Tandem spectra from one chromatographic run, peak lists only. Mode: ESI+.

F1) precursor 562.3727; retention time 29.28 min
562.3736	999
91.0484	248
433.2200	180
163.0773	153
277.2154	120
321.2407	72
545.3484	48
427.2993	46
121.0601	45
315.1844	44

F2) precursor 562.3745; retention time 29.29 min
562.3721	999
91.0471	308
163.0749	299
433.2234	213
277.2180	133
321.2455	106
121.0632	85
315.1754	77
545.3409	66
434.2302	60

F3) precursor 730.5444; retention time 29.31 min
730.5384	999
517.2870	303
103.0366	74
518.2985	61
713.5447	50
728.4894	49
519.2881	45
423.3194	39
463.3609	38
291.2390	37

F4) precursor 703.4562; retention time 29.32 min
686.4199	999
130.0622	491
687.4341	435
563.4979	252
688.4262	186
529.3713	156
503.3105	134
561.4902	124
564.5001	107
701.4572	107

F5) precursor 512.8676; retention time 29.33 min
385.2852	999
308.2592	654
497.3234	430
511.3114	284
105.0627	278
297.1660	274
117.0707	260
510.5454	215
351.2085	187
103.0427	175

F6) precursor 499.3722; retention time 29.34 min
315.1786	999
291.2314	572
427.3051	572
105.0670	564
372.2522	517
371.2374	486
285.2809	447
349.2687	427
117.0691	415
305.2410	357

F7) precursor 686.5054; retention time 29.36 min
686.4960	999
473.2582	588
549.4921	503
474.2595	138
383.2469	61
684.5094	59
456.3415	56
103.0350	52
357.1392	49
559.3960	48

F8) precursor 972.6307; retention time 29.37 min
972.6423	999
163.0802	387
291.2349	359
295.1633	274
91.0478	246
516.3438	214
575.5037	197
383.1219	189
107.0289	185
387.1429	181

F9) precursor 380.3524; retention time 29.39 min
380.3497	999
364.3531	227
100.1074	85
299.2603	67
378.3009	38
281.2492	29
298.2734	18
109.0946	14
263.2273	14
101.1082	13

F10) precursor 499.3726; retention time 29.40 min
315.1838	999
427.3087	479
371.2448	185
316.1873	157
291.2331	130
483.3545	115
372.2518	109
133.0795	93
497.3528	80
117.0655	65

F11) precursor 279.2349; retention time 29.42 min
105.0648	999
93.0628	752
121.0289	475
113.0546	396
133.0170	356
107.0845	336
131.0425	267
104.9948	247
264.1830	208
82.9629	109

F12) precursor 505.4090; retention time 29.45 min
399.2874	999
337.2505	714
455.3502	680
355.2623	530
473.3611	409
105.0662	89
279.2118	88
503.3708	68
319.2319	67
107.0804	59

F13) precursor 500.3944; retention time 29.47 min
315.1777	999
427.3060	480
316.1827	210
371.2398	178
428.3098	92
291.2365	60
105.0642	57
483.3719	46
372.2601	39
429.3297	34

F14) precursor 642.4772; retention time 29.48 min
429.2324	999
642.4713	995
430.2371	277
103.0347	245
640.5372	135
383.2327	111
371.2343	99
509.4561	96
133.0834	91
411.2233	76

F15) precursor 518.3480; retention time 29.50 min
91.0470	999
518.3495	995
389.1928	560
163.0746	444
277.2174	412
515.3671	336
271.1508	230
516.3685	195
92.0511	134
121.0599	103

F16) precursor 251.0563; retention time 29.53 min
95.0481	999
152.0800	731
129.0425	581
91.0536	522
114.0518	462
105.0468	447
222.1194	104

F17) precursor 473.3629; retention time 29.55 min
337.2505	999
355.2570	564
399.2918	264
471.3201	242
105.0643	193
400.2829	139
412.3415	118
294.2388	104
319.2353	102
430.3496	96

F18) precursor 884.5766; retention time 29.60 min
380.2966	999
513.3730	912
117.0674	799
145.0879	774
292.2267	724
364.1506	662
311.1958	649
455.3320	649
467.2940	649
311.3033	637

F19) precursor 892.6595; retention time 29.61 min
563.4993	999
514.3506	222
876.6127	175
95.0823	152
505.2087	152
461.2654	133
877.6448	133
442.2626	122
313.3084	116
325.2343	116

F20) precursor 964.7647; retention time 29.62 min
682.6363	999
681.6215	716
857.7067	554
683.6227	474
107.0745	380
105.0678	362
949.6223	315
948.6252	307
563.5099	283
369.3694	265

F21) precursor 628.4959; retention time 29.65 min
415.2544	999
628.4989	517
416.2515	315
626.5557	133
269.2325	97
626.3972	92
611.4598	79
417.2329	72
591.4076	66
353.2412	62

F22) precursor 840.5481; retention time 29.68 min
840.5428	999
452.3370	151
423.3083	133
295.1537	116
353.2445	116
479.2716	107
681.6236	102
163.0845	97
825.5584	97
281.1653	96

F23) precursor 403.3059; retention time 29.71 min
295.2319	999
296.2354	587
109.0963	538
277.2276	533
401.4171	381
95.0757	358
366.2993	349
278.2213	336
365.2926	309
113.0951	287

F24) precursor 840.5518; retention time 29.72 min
840.5407	999
91.0477	175
119.0828	92
121.0650	84
117.0679	65
163.0821	65
291.2262	57
109.0969	52
452.3381	52
353.2562	45

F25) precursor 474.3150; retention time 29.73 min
91.0499	999
345.1631	881
277.2184	419
472.3485	377
121.0620	324
335.2515	305
106.0708	265
163.1023	265
442.2923	223
373.2469	193

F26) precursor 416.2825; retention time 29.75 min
295.2190	999
365.3026	511
277.2116	270
279.2328	227
327.2368	206
384.2474	131
321.2813	123
293.2362	110
296.2141	105
105.0647	85

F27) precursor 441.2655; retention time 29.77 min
439.2762	999
439.4075	400
291.2351	209
269.2145	204
335.2772	188
421.2708	188
407.3076	180
423.3728	180
357.1505	177
109.0867	175

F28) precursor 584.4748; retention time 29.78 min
371.2280	999
372.2330	201
584.4667	187
270.2860	95
311.1840	91
582.5618	69
311.2610	67
373.2411	56
309.2727	52
531.4147	43

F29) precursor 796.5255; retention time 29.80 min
355.2621	999
796.5171	908
391.2000	412
781.5598	410
763.5403	209
356.2699	175
745.5431	173
782.5562	133
251.0487	118
392.2173	100

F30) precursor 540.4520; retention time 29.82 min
327.2008	999
538.5828	235
328.2083	127
537.5350	55
283.1625	44
537.3530	38
105.0703	36
538.3389	32
337.2487	31
133.0771	30

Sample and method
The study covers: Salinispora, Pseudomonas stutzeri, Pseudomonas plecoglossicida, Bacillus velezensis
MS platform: micrOTOF-Q II
Preparation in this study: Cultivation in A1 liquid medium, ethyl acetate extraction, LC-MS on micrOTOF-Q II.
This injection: material: culture extract; extract: ethyl acetate; medium: A1 liquid medium
Data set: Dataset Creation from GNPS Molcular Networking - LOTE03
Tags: Marine, Bacteria
